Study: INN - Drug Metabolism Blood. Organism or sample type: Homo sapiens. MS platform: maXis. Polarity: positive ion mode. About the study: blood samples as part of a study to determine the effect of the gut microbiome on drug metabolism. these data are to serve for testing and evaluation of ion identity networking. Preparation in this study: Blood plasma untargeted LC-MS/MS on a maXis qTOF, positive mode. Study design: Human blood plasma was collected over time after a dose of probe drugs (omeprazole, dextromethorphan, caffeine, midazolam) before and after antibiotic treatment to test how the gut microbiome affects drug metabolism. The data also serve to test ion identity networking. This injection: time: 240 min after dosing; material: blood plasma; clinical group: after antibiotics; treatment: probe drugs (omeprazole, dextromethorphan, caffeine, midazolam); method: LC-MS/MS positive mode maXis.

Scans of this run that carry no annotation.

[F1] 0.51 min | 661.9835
315.081:100 316.108:9 340.992:8 368.999:8 416.830:9 514.052:9 622.042:17 623.902:9 640.036:17 659.989:17

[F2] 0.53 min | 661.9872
135.008:10 195.090:8 227.031:7 235.066:9 315.081:100 316.082:15 415.980:8 495.972:10 622.032:22 659.993:22

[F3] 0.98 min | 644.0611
304.806:48 472.073:71 508.756:64 552.861:74 568.946:71 598.927:100 600.950:74

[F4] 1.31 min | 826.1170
146.062:10 188.078:16 205.092:10 427.045:9 621.947:13 622.027:100 623.030:15 624.035:17 643.999:10 709.854:11

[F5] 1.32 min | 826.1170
188.071:6 205.098:38 207.112:9 592.916:6 622.031:100 623.030:17 624.033:8 627.213:6 702.387:6 708.892:6

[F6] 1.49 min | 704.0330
209.085:8 400.953:5 465.861:8 500.739:7 578.736:6 612.059:7 644.013:100 645.013:25 646.020:13 661.964:6

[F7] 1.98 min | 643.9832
353.016:80 358.914:71 496.675:60 506.962:49 512.961:51 563.815:66 582.732:94 630.033:77 630.945:100 634.174:83

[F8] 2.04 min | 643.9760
135.003:100 366.825:41 468.824:32 504.798:49 526.813:33 547.941:30 575.887:35 582.853:32 640.983:83 641.505:57

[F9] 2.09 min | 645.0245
189.055:34 303.226:36 409.990:38 433.046:31 498.112:100 516.845:35 556.726:34 581.956:32 613.721:51 645.017:77

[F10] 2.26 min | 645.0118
272.982:20 301.808:20 383.947:14 470.931:19 472.957:17 478.810:18 580.799:17 588.819:16 596.750:16 645.015:100

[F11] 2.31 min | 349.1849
84.045:11 211.127:7 232.930:8 261.276:9 309.147:7 349.186:100

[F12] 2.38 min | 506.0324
129.101:13 159.094:30 225.177:14 330.126:12 407.244:11 416.899:11 481.248:16 485.971:10 488.321:20 506.032:100

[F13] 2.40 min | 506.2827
129.101:12 132.082:11 159.092:23 175.119:11 416.231:12 459.244:13 488.321:18 502.278:13 503.369:12 506.280:100

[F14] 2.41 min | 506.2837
129.102:47 131.072:23 159.093:30 208.107:36 397.229:25 459.926:27 465.240:25 488.324:25 489.330:24 506.282:100

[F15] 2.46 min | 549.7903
110.072:13 275.318:14 296.154:12 324.145:18 369.188:11 382.906:12 430.171:16 506.998:12 538.034:12 549.785:100

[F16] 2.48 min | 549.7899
171.076:11 228.091:9 257.055:10 290.876:11 297.159:8 419.201:10 438.924:9 443.514:12 543.274:14 549.784:100

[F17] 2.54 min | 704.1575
117.096:7 186.074:11 204.087:12 205.087:9 255.151:9 274.094:18 644.011:100 645.005:14 646.038:7 692.351:7

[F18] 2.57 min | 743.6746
234.069:19 309.170:23 383.028:20 644.017:30 680.349:33 680.380:24 680.856:35 737.661:22 738.023:29 743.672:100

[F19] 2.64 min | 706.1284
202.124:19 317.234:12 456.759:11 492.452:13 638.059:14 644.010:100 686.371:10 703.884:12 704.363:10 704.411:11

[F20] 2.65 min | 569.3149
225.107:9 242.109:10 286.010:7 342.374:7 405.984:9 411.783:7 525.033:10 548.819:7 567.741:9 569.316:100

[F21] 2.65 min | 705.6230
167.034:7 172.112:9 300.197:9 391.215:9 449.122:7 456.256:12 644.009:100 645.003:11 645.032:14 703.891:10

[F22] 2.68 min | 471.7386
86.096:100 211.030:37 245.197:42 312.109:35 324.146:53 339.289:30 364.378:32 366.968:33 435.202:31 453.187:37

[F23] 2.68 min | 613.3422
260.937:6 267.142:11 343.156:8 351.117:7 375.148:8 377.030:6 484.495:9 508.769:7 589.808:6 613.337:100

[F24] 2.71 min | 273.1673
185.999:10 211.988:6 227.949:13 235.797:8 239.991:9 250.938:8 271.149:7 273.171:100

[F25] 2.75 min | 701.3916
288.902:10 327.954:12 527.965:12 583.827:12 643.249:13 644.010:100 644.071:13 645.017:18 698.450:11 701.390:96

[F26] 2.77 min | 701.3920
134.990:12 509.831:11 534.754:12 558.882:12 580.962:11 621.992:10 643.943:17 644.014:100 645.003:22 677.380:15

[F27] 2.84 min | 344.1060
180.053:8 181.043:13 187.103:8 239.145:8 270.012:11 289.069:8 300.991:10 323.819:8 342.018:8 344.108:100

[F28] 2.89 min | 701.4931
152.076:9 304.944:9 365.003:8 406.896:9 456.808:9 462.808:10 531.099:8 634.308:9 644.013:100 701.495:65

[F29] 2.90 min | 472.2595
113.058:11 166.087:11 191.010:12 232.131:9 278.092:9 298.951:9 400.951:9 461.256:10 469.776:10 472.259:100

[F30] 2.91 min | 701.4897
83.026:6 164.108:7 438.857:8 553.905:7 555.819:7 594.790:6 633.633:7 644.006:100 645.010:20 701.497:12

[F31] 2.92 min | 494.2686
215.073:16 317.949:13 340.964:12 380.971:12 381.942:14 384.878:12 448.280:18 452.043:14 467.715:13 494.268:100

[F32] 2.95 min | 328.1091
80.945:10 150.089:7 258.858:11 264.137:8 269.132:8 285.271:8 298.061:8 311.204:11 312.080:9 328.110:100

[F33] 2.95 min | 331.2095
150.092:12 182.059:9 197.073:9 231.992:10 233.075:12 251.174:10 283.105:15 315.131:10 329.115:29 331.207:100

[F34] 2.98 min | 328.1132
95.083:6 151.089:6 162.968:6 240.070:8 263.908:7 282.080:9 295.143:6 308.031:8 313.099:10 328.110:100

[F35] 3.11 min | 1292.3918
138.055:44 168.065:54 204.086:100 274.091:82 292.101:39 366.140:88 657.233:43 1289.711:28 1290.658:30 1290.836:28

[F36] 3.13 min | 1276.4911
138.061:22 204.088:39 274.094:100 366.136:49 1143.767:29 1203.986:32 1263.868:22 1271.348:25 1273.736:23 1274.544:26

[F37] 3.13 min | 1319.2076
168.066:33 204.088:53 274.095:100 366.145:32 367.128:28 657.236:33 1156.033:23 1161.266:23 1223.533:21 1249.207:27

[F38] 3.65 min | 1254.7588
120.084:91 1118.526:83 1190.615:96 1232.797:88 1234.964:85 1236.742:88 1237.911:93 1243.688:96 1248.708:82 1254.746:100

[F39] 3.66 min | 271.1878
84.089:8 126.141:14 151.103:8 165.834:10 182.011:8 195.136:9 211.168:8 230.241:8 255.183:9 271.188:100

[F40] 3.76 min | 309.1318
218.086:6 221.044:9 268.066:12 273.145:11 276.202:6 284.923:11 307.191:23 309.131:100

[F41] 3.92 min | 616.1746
227.926:11 303.839:10 393.973:16 480.206:11 481.821:11 539.683:11 557.159:33 574.684:11 599.282:14 616.179:100

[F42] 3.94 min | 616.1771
214.993:14 228.969:12 328.135:15 415.066:13 513.224:16 540.010:34 557.169:27 558.175:14 614.184:13 616.180:100

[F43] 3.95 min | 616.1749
168.978:7 204.971:6 229.928:7 233.951:7 415.971:6 498.141:17 539.995:13 557.161:28 558.165:11 616.174:100

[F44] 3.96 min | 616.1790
212.917:19 269.941:8 384.732:9 498.143:8 499.154:11 557.177:20 558.173:22 559.168:11 613.813:9 616.173:100

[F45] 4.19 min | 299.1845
183.032:7 213.855:8 215.888:10 247.829:6 253.171:8 257.246:8 263.177:10 282.284:8 297.233:7 299.186:100

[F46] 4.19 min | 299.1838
89.903:10 109.103:8 164.962:9 234.895:9 235.877:10 245.230:9 252.907:11 277.009:11 281.212:12 299.183:100

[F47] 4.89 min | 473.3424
104.071:10 140.999:10 175.114:15 194.941:10 301.206:9 368.258:9 381.967:9 412.203:10 435.248:11 473.345:100

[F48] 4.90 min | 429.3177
223.171:5 229.204:5 276.089:6 289.212:5 345.131:7 379.254:8 391.331:9 409.376:6 410.288:6 429.320:100

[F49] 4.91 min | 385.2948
83.025:8 173.025:9 227.055:8 247.097:10 296.937:9 299.076:8 330.818:9 365.316:8 366.315:12 385.293:100

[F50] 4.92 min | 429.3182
177.160:9 212.131:9 339.264:10 353.158:9 384.813:8 391.325:7 409.247:8 414.279:8 427.319:7 429.318:100

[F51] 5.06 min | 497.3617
147.117:11 149.130:11 184.892:11 219.264:13 369.677:11 419.251:12 476.381:12 494.344:15 495.278:20 497.364:100

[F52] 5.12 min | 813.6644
151.148:5 184.073:100 185.076:8 268.876:3 671.493:4 691.923:4 709.003:3 795.670:5 796.674:3 804.967:5

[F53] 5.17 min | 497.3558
168.039:12 179.150:10 303.191:8 325.095:9 373.219:11 459.376:9 476.380:12 477.381:11 495.265:9 497.357:100

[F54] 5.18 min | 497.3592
80.946:11 110.107:9 119.086:9 435.379:12 440.174:9 440.369:9 441.375:10 495.305:12 495.414:9 497.361:100

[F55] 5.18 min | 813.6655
184.073:100 185.077:7 353.271:4 404.715:2 437.198:3 475.357:3 560.331:2 795.686:3 810.560:4 813.673:25

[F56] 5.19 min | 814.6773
127.002:5 184.074:100 185.078:11 203.007:5 290.184:4 651.062:4 707.974:4 756.276:4 795.679:5 814.680:22

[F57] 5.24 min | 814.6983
125.001:2 184.073:100 185.038:2 185.077:8 480.933:2 573.843:2 642.504:2 665.850:3 785.401:2 814.694:11

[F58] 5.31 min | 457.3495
119.086:7 128.106:7 215.165:8 240.056:9 351.235:13 377.341:17 395.355:18 411.356:8 437.368:9 457.355:100

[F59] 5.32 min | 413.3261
180.922:6 184.076:10 243.954:6 261.886:4 293.250:9 329.402:4 353.285:8 366.187:6 411.427:6 413.327:100

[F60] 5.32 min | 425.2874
141.020:7 165.093:6 171.012:11 175.146:6 194.164:6 375.335:8 385.303:8 423.239:6 423.335:7 425.288:100
